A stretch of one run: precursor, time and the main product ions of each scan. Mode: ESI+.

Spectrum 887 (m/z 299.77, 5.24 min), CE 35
[258.88, 999]
[259.89, 94]
[276.55, 79]

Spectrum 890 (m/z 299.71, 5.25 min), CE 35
[258.88, 999]
[276.73, 58]
[259.98, 52]
[257.98, 19]
[276.09, 19]
[239.17, 11]

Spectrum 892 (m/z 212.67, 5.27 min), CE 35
[166.85, 999]
[171.88, 99]
[171.18, 54]
[170.04, 32]
[190.79, 27]
[191.69, 27]
[195.09, 24]
[189.27, 16]
[200.11, 15]
[199.21, 15]
[192.56, 11]

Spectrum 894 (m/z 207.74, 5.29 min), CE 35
[151.05, 999]
[133.12, 503]
[166.83, 317]
[89.01, 303]
[145.08, 298]
[187.07, 73]
[152.14, 67]
[134.12, 41]
[196.20, 32]
[146.00, 30]
[186.17, 24]
[188.06, 23]
[195.49, 23]
[101.09, 21]
[191.05, 19]
[107.13, 15]
[198.90, 14]
[190.13, 11]
[189.07, 10]

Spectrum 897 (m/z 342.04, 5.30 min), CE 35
[162.03, 999]
[163.01, 56]
[144.14, 22]
[319.99, 11]

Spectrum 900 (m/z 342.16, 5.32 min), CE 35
[162.05, 999]
[163.03, 65]
[144.11, 26]

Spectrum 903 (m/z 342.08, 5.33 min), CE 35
[162.02, 999]
[163.05, 47]
[144.17, 22]
[321.00, 16]
[320.12, 12]

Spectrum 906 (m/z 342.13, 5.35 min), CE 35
[162.01, 999]
[163.08, 57]
[144.09, 24]
[321.09, 15]
[299.95, 14]
[320.28, 11]

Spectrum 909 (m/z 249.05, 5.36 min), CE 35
[172.96, 999]
[115.10, 312]
[117.05, 140]
[231.00, 77]
[175.05, 67]
[101.10, 42]
[173.99, 37]
[185.93, 29]
[191.05, 16]
[228.28, 16]
[133.01, 14]
[116.44, 10]

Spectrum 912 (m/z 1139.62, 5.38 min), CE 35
[1081.58, 999]
[1082.58, 601]
[1121.58, 382]
[1122.61, 257]
[1083.55, 232]
[1123.67, 100]
[1010.65, 41]
[1111.67, 26]
[1011.55, 25]
[1054.51, 24]
[1112.72, 21]
[1053.56, 20]
[1012.74, 12]
[1055.58, 11]
[914.55, 10]

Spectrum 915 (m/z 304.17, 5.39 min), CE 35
[286.20, 999]
[287.18, 132]

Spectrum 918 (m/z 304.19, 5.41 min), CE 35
[286.19, 999]
[287.24, 130]
[185.09, 15]

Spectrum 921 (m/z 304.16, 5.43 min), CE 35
[286.21, 999]
[287.17, 122]
[185.18, 12]

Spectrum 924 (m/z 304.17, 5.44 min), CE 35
[286.13, 999]
[287.15, 127]
[185.20, 13]

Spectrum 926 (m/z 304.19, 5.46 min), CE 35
[286.17, 999]
[287.20, 134]
[185.22, 11]

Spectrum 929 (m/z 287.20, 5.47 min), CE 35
[185.08, 999]
[122.98, 942]
[223.72, 643]
[186.19, 609]
[169.20, 417]
[269.03, 393]
[196.01, 366]
[241.11, 250]
[124.94, 192]
[270.32, 185]
[197.15, 133]
[168.13, 121]
[268.25, 120]
[224.67, 92]
[269.67, 84]
[187.42, 77]
[171.03, 73]
[242.30, 41]
[150.09, 41]
[98.22, 35]
[202.93, 26]

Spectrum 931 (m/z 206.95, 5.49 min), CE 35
[122.85, 999]
[151.06, 34]
[133.04, 15]
[123.90, 13]

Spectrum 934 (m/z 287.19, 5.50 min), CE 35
[122.92, 999]
[223.73, 301]
[241.17, 223]
[186.01, 118]
[196.04, 101]
[125.15, 84]
[149.94, 61]
[269.14, 47]
[244.97, 46]
[268.04, 44]
[185.21, 31]
[186.64, 29]
[240.06, 28]
[215.31, 25]

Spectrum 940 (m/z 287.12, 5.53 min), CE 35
[122.88, 999]
[185.14, 219]
[223.45, 184]
[212.68, 133]
[224.07, 101]
[125.02, 99]
[246.09, 90]
[268.89, 87]
[186.21, 79]
[159.18, 46]
[258.24, 36]
[243.02, 29]
[244.87, 27]
[250.96, 26]
[201.39, 17]
[225.82, 15]
[255.10, 14]

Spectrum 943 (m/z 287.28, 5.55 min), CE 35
[122.98, 999]
[268.87, 807]
[212.97, 373]
[185.20, 352]
[223.78, 169]
[270.15, 112]
[222.90, 103]
[124.89, 97]
[243.10, 82]
[224.59, 78]
[186.13, 76]
[197.02, 75]
[202.07, 52]
[250.24, 51]
[199.22, 23]

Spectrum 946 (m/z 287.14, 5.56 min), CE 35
[212.90, 999]
[122.94, 519]
[268.99, 189]
[241.40, 140]
[185.19, 125]
[124.02, 113]
[125.01, 86]
[215.11, 79]
[196.28, 72]
[258.50, 71]
[201.82, 71]
[114.84, 53]
[223.16, 49]
[175.07, 48]
[214.42, 32]
[244.11, 24]
[111.48, 17]

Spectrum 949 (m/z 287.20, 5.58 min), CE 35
[213.00, 999]
[122.97, 235]
[223.78, 103]
[239.83, 84]
[214.90, 79]
[268.92, 56]
[186.07, 55]
[124.95, 41]
[189.06, 24]
[224.91, 16]
[116.99, 13]
[157.17, 12]
[203.17, 12]

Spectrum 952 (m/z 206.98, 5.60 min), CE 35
[122.90, 999]
[123.98, 10]

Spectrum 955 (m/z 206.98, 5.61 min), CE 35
[122.90, 999]
[123.96, 11]

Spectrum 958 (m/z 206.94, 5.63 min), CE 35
[122.90, 999]
[123.96, 12]

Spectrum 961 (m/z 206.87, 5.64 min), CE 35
[122.88, 999]
[123.90, 12]

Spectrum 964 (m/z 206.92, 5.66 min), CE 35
[122.87, 999]
[123.97, 14]

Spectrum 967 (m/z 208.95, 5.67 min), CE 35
[191.93, 999]
[124.98, 585]
[190.96, 461]
[122.91, 371]
[124.29, 96]
[192.91, 65]
[94.86, 18]

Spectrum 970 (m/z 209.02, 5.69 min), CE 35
[191.91, 999]
[190.96, 547]
[124.84, 145]
[193.03, 72]
[122.98, 67]
[95.04, 11]

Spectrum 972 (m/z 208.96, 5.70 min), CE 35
[191.94, 999]
[190.97, 534]
[193.04, 75]
[125.00, 13]
[122.99, 12]

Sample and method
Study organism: Lotus japonicus
MS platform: LTQ-FT (Thermo Fisher Scientific)
This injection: tissue: flower; ecotype: MG-20; organism: Lotus japonicus
Title: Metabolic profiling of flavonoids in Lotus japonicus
